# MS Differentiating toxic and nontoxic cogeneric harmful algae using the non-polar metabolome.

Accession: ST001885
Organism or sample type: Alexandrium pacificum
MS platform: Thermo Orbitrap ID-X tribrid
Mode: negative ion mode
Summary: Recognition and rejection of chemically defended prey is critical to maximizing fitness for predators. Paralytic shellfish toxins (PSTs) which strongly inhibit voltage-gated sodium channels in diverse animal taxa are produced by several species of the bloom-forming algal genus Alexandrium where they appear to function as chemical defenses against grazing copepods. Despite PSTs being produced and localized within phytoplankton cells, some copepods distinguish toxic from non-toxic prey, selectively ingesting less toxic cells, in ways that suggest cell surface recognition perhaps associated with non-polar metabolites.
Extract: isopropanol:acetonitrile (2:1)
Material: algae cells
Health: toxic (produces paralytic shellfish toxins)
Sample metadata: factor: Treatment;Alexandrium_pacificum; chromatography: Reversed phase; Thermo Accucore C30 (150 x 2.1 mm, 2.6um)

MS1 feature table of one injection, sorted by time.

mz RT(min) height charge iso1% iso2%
684.547 6.84 7.2e5 - - -
827.677 6.84 6.5e5 1 58 -
1005.756 6.84 5.7e5 1 75 24
977.709 6.84 4.6e5 1 60 29
293.176 6.84 4.3e5 1 26 -
787.755 6.84 3.0e5 1 59 -
957.683 6.84 2.8e5 1 60 -
805.766 6.84 2.7e5 1 50 -
817.766 6.84 2.1e5 1 58 -
607.603 6.84 2.1e5 1 39 -
647.598 6.84 1.9e5 1 57 -
831.782 6.84 1.9e5 1 56 -
819.782 6.84 1.8e5 1 59 -
861.792 6.84 1.7e5 - - -
701.549 6.84 1.7e5 - - -
999.750 6.84 1.5e5 - - -
991.746 6.84 1.5e5 1 78 -
947.720 6.84 1.5e5 1 60 -
593.587 6.84 1.4e5 1 54 -
523.511 6.84 1.4e5 - - -
1051.746 6.85 8.4e5 1 72 28
693.615 6.85 3.8e5 1 31 -
845.797 6.85 3.3e5 1 55 -
775.755 6.85 2.9e5 1 67 -
763.719 6.85 1.9e5 - - -
805.656 6.85 1.8e5 - - -
1349.825 6.85 1.7e5 1 118 64
537.526 6.85 1.5e5 - - -
711.559 6.85 1.5e5 1 66 -
801.771 6.85 1.4e5 - - -
998.745 6.85 1.3e5 - - -
1183.768 6.86 8.1e5 1 67 28
761.739 6.86 3.1e5 - - -
789.771 6.86 2.6e5 1 57 -
1196.842 6.86 2.2e5 1 58 34
914.731 6.86 1.5e5 - - -
1171.732 6.87 5.0e5 1 81 28
1618.405 6.87 4.1e5 1 108 99
607.578 6.87 3.2e5 1 32 -
1617.404 6.87 2.5e5 - - -
1177.793 6.87 2.3e5 1 72 32
1107.747 6.87 1.5e5 - - -
1027.725 6.88 7.7e5 1 79 -
926.722 6.88 3.3e5 1 63 23
1335.879 6.88 2.6e5 1 74 -
1127.778 6.88 4.5e5 1 88 -
1083.735 6.88 1.3e5 - - -
1222.857 6.89 4.6e5 1 82 32
1077.762 6.89 3.2e5 1 61 -
1006.713 6.89 1.7e5 - - -
879.709 6.90 6.7e5 1 65 21
805.693 6.90 3.6e5 1 53 18
1029.731 6.90 3.3e5 1 59 -
731.729 6.90 2.4e5 - - -
1071.701 6.90 2.3e5 1 52 -
952.738 6.90 2.1e5 1 48 -
765.625 6.90 1.9e5 1 55 -
1054.744 6.90 1.7e5 - - -
1132.769 6.90 1.5e5 1 46 -
1210.857 6.91 4.0e5 1 62 28
905.725 6.91 3.7e5 1 85 27
1106.789 6.91 1.7e5 1 47 -
728.641 6.92 1.8e5 1 43 -
1052.790 6.92 1.7e5 1 105 -
1031.744 6.93 4.2e5 1 88 24
859.751 6.93 3.3e5 1 62 27
723.578 6.93 2.4e5 - - -
170.833 6.93 2.2e5 - - -
959.699 6.93 2.0e5 1 71 -
1417.933 6.93 1.9e5 1 87 58
762.743 6.93 1.7e5 - - -
158.975 6.94 8.3e5 - - -
894.370 6.94 7.3e5 1 47 14
1236.873 6.94 5.7e5 1 72 32
1073.836 6.94 2.9e5 1 83 27
869.559 6.94 2.6e5 1 76 25
885.767 6.94 2.1e5 1 61 -
591.572 6.94 1.8e5 - - -
1691.424 6.94 1.8e5 1 130 -
1222.909 6.94 1.3e5 1 115 -
827.677 6.95 2.0e5 1 39 -
927.694 6.95 1.7e5 1 76 -
986.718 6.96 1.6e5 - - -
953.710 6.97 1.9e5 1 54 -
1159.767 6.97 1.3e5 1 69 -
940.738 6.98 1.4e5 1 72 -
985.714 6.99 2.0e5 - - -
1061.755 6.99 1.8e5 1 65 -
1262.940 7.00 2.3e5 1 72 35
829.693 7.00 1.9e5 1 32 -
1003.746 7.00 1.8e5 1 49 -
752.641 7.00 1.5e5 1 59 -
1040.791 7.00 6.3e5 1 73 26
1537.900 7.00 3.8e5 1 118 65
1766.443 7.00 2.6e5 1 113 100
1014.775 7.00 1.6e5 1 56 -
1036.783 7.00 1.6e5 1 63 -
1765.442 7.00 1.5e5 - - -
944.735 7.01 4.5e5 1 64 23
889.714 7.01 1.5e5 - - -
1377.857 7.02 2.9e5 1 82 45
1315.865 7.02 1.6e5 1 109 -
993.762 7.02 1.5e5 1 45 -
1121.750 7.03 3.9e5 1 61 26
1094.838 7.03 2.7e5 1 55 30
1185.783 7.04 5.0e5 1 79 38
945.683 7.04 2.9e5 1 65 -
748.403 7.04 2.3e5 1 52 -
924.730 7.05 2.5e5 1 75 -
831.709 7.05 2.0e5 1 78 -
817.802 7.05 1.3e5 - - -
721.647 7.05 1.3e5 1 53 -
1379.896 7.06 2.6e5 1 87 60
975.751 7.06 1.6e5 1 51 -
1011.730 7.06 1.3e5 1 66 -
1028.791 7.07 4.1e5 1 79 27
1105.793 7.07 1.5e5 1 79 -
1231.840 7.08 1.5e5 1 96 -
1341.880 7.08 1.3e5 1 116 -
1082.829 7.09 8.0e5 1 29 -
1111.768 7.09 4.7e5 1 56 30
1148.810 7.09 2.0e5 1 61 -
954.754 7.09 1.5e5 1 85 -
1137.783 7.10 1.8e5 1 65 -
1099.732 7.10 1.7e5 1 69 -
1057.760 7.10 1.6e5 1 66 -
1034.788 7.11 5.1e5 1 76 21
958.751 7.11 4.0e5 1 66 26
1263.830 7.11 1.7e5 1 66 -
887.844 7.11 1.5e5 1 69 -
789.771 7.12 4.4e5 1 59 18
712.578 7.12 1.5e5 - - -
713.574 7.12 7.1e5 1 33 -
933.756 7.12 4.6e5 1 67 26
926.746 7.12 3.6e5 1 53 20
609.594 7.12 2.9e5 1 38 -
887.783 7.13 2.9e5 1 62 21
881.724 7.13 2.0e5 1 45 -
759.760 7.14 5.7e5 1 57 16
957.725 7.14 1.6e5 1 51 -
913.798 7.15 2.1e5 1 64 -
1060.768 7.16 5.9e5 1 75 27
1037.780 7.16 2.0e5 1 71 -
944.735 7.16 1.7e5 1 73 -
1162.826 7.16 1.7e5 1 81 31
1565.931 7.18 2.8e5 1 106 66
1343.896 7.20 2.3e5 1 86 54
952.762 7.20 1.5e5 1 50 -
981.741 7.21 2.5e5 1 71 -
1067.827 7.21 1.7e5 - - -
1108.854 7.22 2.7e5 1 74 21
1457.943 7.22 1.4e5 1 122 73
922.402 7.24 4.7e5 1 50 -
158.975 7.24 3.7e5 - - -
1465.900 7.24 1.8e5 1 92 53
958.751 7.24 1.6e5 1 77 -
928.762 7.24 2.3e5 1 48 -
1624.150 7.27 2.7e5 1 118 65
780.672 7.27 1.6e5 1 58 -
1082.838 7.28 4.3e5 1 64 28
749.678 7.28 3.4e5 1 70 -
1056.822 7.28 2.0e5 1 54 28
1113.783 7.30 4.2e5 1 62 33
978.778 7.30 2.9e5 1 62 -
1139.799 7.32 1.4e5 1 84 -
776.434 7.33 1.6e5 1 41 -
1451.916 7.33 1.5e5 1 77 47
1265.846 7.34 1.3e5 1 65 -
831.818 7.35 1.8e5 1 63 -
878.746 7.36 2.5e5 1 63 -
1097.857 7.36 1.7e5 1 56 -
1537.167 7.37 1.6e5 1 101 49
1409.943 7.37 1.5e5 1 102 47
248.961 7.38 3.0e5 - - -
1011.773 7.39 2.1e5 1 70 -
1449.114 7.39 1.5e5 1 101 63
859.667 7.39 1.3e5 1 42 -
873.683 7.40 2.0e5 1 36 -
1523.055 7.40 1.8e5 1 98 62
1485.975 7.41 3.7e5 1 99 55
1108.854 7.46 1.9e5 1 70 23
1453.932 7.49 4.0e5 1 90 45
1588.085 7.49 1.7e5 1 124 73
801.807 7.50 2.7e5 1 63 20
1635.167 7.50 1.5e5 1 81 60
904.762 7.50 2.4e5 1 57 25
930.778 7.50 1.8e5 1 56 -
880.741 7.53 4.3e5 1 68 23
1488.054 7.53 2.3e5 1 110 56
950.433 7.54 1.8e5 1 61 -
1514.070 7.56 3.0e5 1 91 51
777.709 7.56 1.5e5 1 54 -
158.975 7.56 1.4e5 - - -
1477.145 7.61 5.6e5 1 111 50
1451.130 7.61 2.4e5 1 113 53
1503.161 7.62 1.9e5 1 124 71
1564.085 7.62 1.4e5 1 94 46
906.777 7.62 2.6e5 1 62 20
1435.993 7.65 5.6e5 1 100 52
1502.069 7.65 2.3e5 1 98 48
